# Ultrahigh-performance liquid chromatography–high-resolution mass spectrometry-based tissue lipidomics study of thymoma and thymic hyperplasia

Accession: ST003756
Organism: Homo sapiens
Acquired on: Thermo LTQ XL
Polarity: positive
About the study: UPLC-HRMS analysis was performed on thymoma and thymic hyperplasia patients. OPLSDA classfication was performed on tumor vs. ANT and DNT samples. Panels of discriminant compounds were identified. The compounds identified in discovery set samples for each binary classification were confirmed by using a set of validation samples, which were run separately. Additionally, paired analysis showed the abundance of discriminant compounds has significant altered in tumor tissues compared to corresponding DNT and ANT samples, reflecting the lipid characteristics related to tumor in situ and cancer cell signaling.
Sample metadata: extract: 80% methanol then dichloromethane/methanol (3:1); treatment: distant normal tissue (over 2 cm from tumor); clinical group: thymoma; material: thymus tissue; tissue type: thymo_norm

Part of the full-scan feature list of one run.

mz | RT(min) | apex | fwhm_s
965.912 | 1.33 | 3.4e3 | 11
686.572 | 1.34 | 5.3e4 | 6
401.247 | 1.34 | 4.8e4 | 8
356.351 | 1.34 | 2.3e4 | 7
549.316 | 1.34 | 1.8e4 | 9
364.341 | 1.34 | 1.6e4 | 11
258.279 | 1.34 | 6.8e3 | 9
535.224 | 1.34 | 5.7e3 | 10
105.069 | 1.34 | 4.9e3 | 10
534.353 | 1.34 | 4.6e3 | 8
430.199 | 1.34 | 4.5e3 | 6
340.392 | 1.34 | 3.8e3 | 7
527.335 | 1.36 | 6.2e4 | 9
714.602 | 1.36 | 4.2e4 | 5
461.303 | 1.36 | 2.0e4 | 9
876.658 | 1.36 | 1.6e4 | 6
713.605 | 1.36 | 8.5e3 | 5
857.595 | 1.36 | 4.1e3 | 7
879.609 | 1.36 | 3.7e3 | 10
384.346 | 1.38 | 3.0e4 | 9
610.459 | 1.38 | 2.9e4 | 5
196.734 | 1.38 | 7.4e3 | 11
592.752 | 1.38 | 6.3e3 | 5
835.581 | 1.38 | 5.7e3 | 9
546.434 | 1.38 | 4.9e3 | 5
214.180 | 1.38 | 4.7e3 | 8
230.175 | 1.38 | 3.5e3 | 7
530.346 | 1.39 | 8.1e4 | 9
832.632 | 1.39 | 1.9e4 | 6
320.315 | 1.39 | 1.6e4 | 5
476.373 | 1.39 | 5.2e3 | 9
273.253 | 1.39 | 4.2e3 | 16
563.067 | 1.41 | 5.9e3 | 4
348.346 | 1.41 | 4.0e3 | 5
788.606 | 1.43 | 1.7e4 | 6
813.569 | 1.43 | 6.4e3 | 7
316.308 | 1.43 | 5.8e3 | 8
678.468 | 1.43 | 4.0e3 | 12
145.169 | 1.45 | 7.9e4 | 10
174.160 | 1.45 | 7.7e4 | 30
436.341 | 1.45 | 5.6e4 | 22
628.193 | 1.45 | 3.0e4 | 6
429.404 | 1.45 | 2.3e4 | 23
446.374 | 1.45 | 2.2e4 | 5
606.507 | 1.45 | 1.9e4 | 7
656.223 | 1.45 | 9.5e3 | 6
615.580 | 1.45 | 4.2e3 | 10
548.391 | 1.45 | 3.3e3 | 7
558.435 | 1.46 | 1.3e4 | 6
791.556 | 1.46 | 9.6e3 | 9
533.715 | 1.46 | 4.6e3 | 6
379.367 | 1.48 | 5.3e4 | 9
744.580 | 1.48 | 1.9e4 | 6
769.544 | 1.48 | 1.4e4 | 5
426.465 | 1.48 | 1.3e4 | 6
351.336 | 1.48 | 1.1e4 | 10
413.408 | 1.48 | 4.8e3 | 11
510.389 | 1.48 | 3.9e3 | 6
130.158 | 1.50 | 3.4e4 | 91
700.554 | 1.52 | 2.0e4 | 5
747.531 | 1.52 | 1.3e4 | 8
632.522 | 1.52 | 6.6e3 | 8
466.326 | 1.52 | 6.3e3 | 7
103.122 | 1.54 | 3.6e4 | 90
145.169 | 1.55 | 7.9e4 | 8
116.143 | 1.55 | 3.5e4 | 37
725.518 | 1.55 | 2.0e4 | 9
978.662 | 1.55 | 1.0e4 | 8
950.632 | 1.55 | 8.7e3 | 8
196.739 | 1.55 | 5.9e3 | 10
512.334 | 1.55 | 4.1e3 | 7
656.528 | 1.57 | 1.7e4 | 8
445.398 | 1.57 | 3.3e3 | 17
703.505 | 1.59 | 2.5e4 | 8
205.074 | 1.59 | 4.3e3 | 31
117.138 | 1.61 | 6.5e4 | 10
681.492 | 1.61 | 3.7e4 | 7
367.367 | 1.61 | 1.2e4 | 7
395.398 | 1.61 | 9.6e3 | 8
175.163 | 1.61 | 4.5e3 | 23
338.341 | 1.61 | 4.3e3 | 10
123.055 | 1.63 | 4.9e4 | 28
612.502 | 1.63 | 1.5e4 | 8
146.081 | 1.63 | 3.3e3 | 22
167.012 | 1.65 | 6.2e4 | 24
196.154 | 1.65 | 5.0e3 | 20
117.138 | 1.67 | 6.2e4 | 47
659.479 | 1.67 | 4.5e4 | 7
324.216 | 1.67 | 2.9e4 | 20
221.060 | 1.67 | 1.0e4 | 19
294.981 | 1.67 | 3.9e3 | 22
231.970 | 1.67 | 3.3e3 | 28
272.222 | 1.69 | 8.9e3 | 8
240.180 | 1.69 | 5.0e3 | 22
139.049 | 1.69 | 4.5e3 | 20
637.466 | 1.70 | 5.4e4 | 7
459.414 | 1.70 | 5.3e4 | 6
486.392 | 1.70 | 3.7e4 | 6
568.476 | 1.70 | 1.3e4 | 7
566.409 | 1.70 | 4.2e3 | 7
186.043 | 1.72 | 6.0e4 | 71
256.227 | 1.72 | 7.7e3 | 8
478.408 | 1.72 | 4.9e3 | 6
259.965 | 1.72 | 4.1e3 | 35
198.629 | 1.72 | 3.7e3 | 20
788.540 | 1.72 | 3.6e3 | 27
615.453 | 1.74 | 5.4e4 | 7
125.986 | 1.74 | 2.2e4 | 36
441.334 | 1.74 | 1.2e4 | 7
450.377 | 1.74 | 6.7e3 | 7
458.361 | 1.74 | 4.3e3 | 6
540.423 | 1.74 | 4.2e3 | 10
166.086 | 1.74 | 3.6e3 | 30
409.414 | 1.74 | 3.2e3 | 6
329.352 | 1.74 | 3.2e3 | 9
167.012 | 1.76 | 7.3e4 | 43
447.324 | 1.76 | 1.8e4 | 7
423.324 | 1.76 | 7.2e3 | 7
461.188 | 1.76 | 7.1e3 | 6
790.557 | 1.76 | 5.3e3 | 10
567.580 | 1.78 | 3.1e4 | 6
524.449 | 1.78 | 8.7e3 | 7
387.267 | 1.78 | 6.7e3 | 7
593.440 | 1.80 | 6.0e4 | 7
593.596 | 1.80 | 5.9e4 | 6
1168.848 | 1.80 | 6.8e3 | 8
301.321 | 1.80 | 5.9e3 | 7
196.734 | 1.80 | 5.7e3 | 12
536.368 | 1.80 | 4.9e3 | 8
327.336 | 1.82 | 1.2e4 | 7
355.367 | 1.82 | 1.0e4 | 5
171.991 | 1.82 | 4.2e3 | 39
198.630 | 1.82 | 3.4e3 | 15
619.611 | 1.83 | 3.2e4 | 5
1124.820 | 1.83 | 7.7e3 | 9
196.731 | 1.83 | 5.7e3 | 5
473.339 | 1.83 | 5.6e3 | 8
571.427 | 1.85 | 5.0e4 | 9
556.169 | 1.85 | 6.4e3 | 8
480.423 | 1.87 | 7.2e3 | 8
198.633 | 1.87 | 4.0e3 | 12
459.413 | 1.89 | 2.7e4 | 6
256.227 | 1.89 | 4.8e3 | 10
457.428 | 1.89 | 4.6e3 | 8
114.111 | 1.89 | 4.1e3 | 8
549.414 | 1.91 | 5.2e4 | 8
1080.794 | 1.91 | 1.1e4 | 10
272.222 | 1.91 | 8.9e3 | 10
822.732 | 1.91 | 3.4e3 | 8
196.738 | 1.92 | 6.4e3 | 8
456.463 | 1.92 | 5.5e3 | 10
590.511 | 1.92 | 5.5e3 | 9
381.383 | 1.94 | 7.2e4 | 6
436.398 | 1.94 | 5.8e3 | 8
527.401 | 1.96 | 4.2e4 | 8
353.352 | 1.96 | 3.9e4 | 6
645.626 | 1.96 | 1.6e4 | 9
151.061 | 1.96 | 8.7e3 | 60
196.736 | 1.96 | 5.8e3 | 11
565.401 | 1.96 | 5.2e3 | 10
490.423 | 1.96 | 4.2e3 | 11
1036.768 | 1.98 | 1.6e4 | 9
273.493 | 1.98 | 4.3e3 | 14
489.335 | 2.00 | 4.0e4 | 10
809.566 | 2.00 | 6.9e3 | 8
182.985 | 2.00 | 5.8e3 | 74
476.373 | 2.00 | 5.3e3 | 12
358.306 | 2.00 | 5.0e3 | 6
825.531 | 2.00 | 3.2e3 | 8
429.278 | 2.01 | 6.9e4 | 9
747.590 | 2.01 | 6.6e4 | 5
505.388 | 2.01 | 3.1e4 | 10
443.266 | 2.01 | 2.9e4 | 9
992.742 | 2.01 | 2.8e4 | 8
741.637 | 2.01 | 1.9e4 | 9
381.296 | 2.01 | 1.6e4 | 5
763.562 | 2.01 | 1.6e4 | 7
746.592 | 2.01 | 1.3e4 | 5
801.573 | 2.01 | 1.1e4 | 7
198.635 | 2.01 | 4.0e3 | 25
605.302 | 2.01 | 3.9e3 | 9
511.253 | 2.01 | 3.8e3 | 9
341.304 | 2.01 | 3.7e3 | 9
760.644 | 2.01 | 3.7e3 | 8
473.303 | 2.01 | 3.4e3 | 12
376.341 | 2.03 | 4.9e4 | 8
563.256 | 2.03 | 1.1e4 | 12
475.282 | 2.03 | 6.8e3 | 10
857.548 | 2.03 | 6.8e3 | 5
497.264 | 2.03 | 5.3e3 | 13
770.533 | 2.03 | 5.3e3 | 5
359.314 | 2.03 | 5.2e3 | 9
458.230 | 2.03 | 4.5e3 | 11
739.604 | 2.03 | 4.4e3 | 5
122.080 | 2.03 | 3.3e3 | 8
788.675 | 2.05 | 8.4e3 | 10
490.338 | 2.05 | 5.8e3 | 11
368.424 | 2.07 | 4.9e4 | 9
769.669 | 2.07 | 3.2e4 | 10
430.368 | 2.07 | 4.7e3 | 9
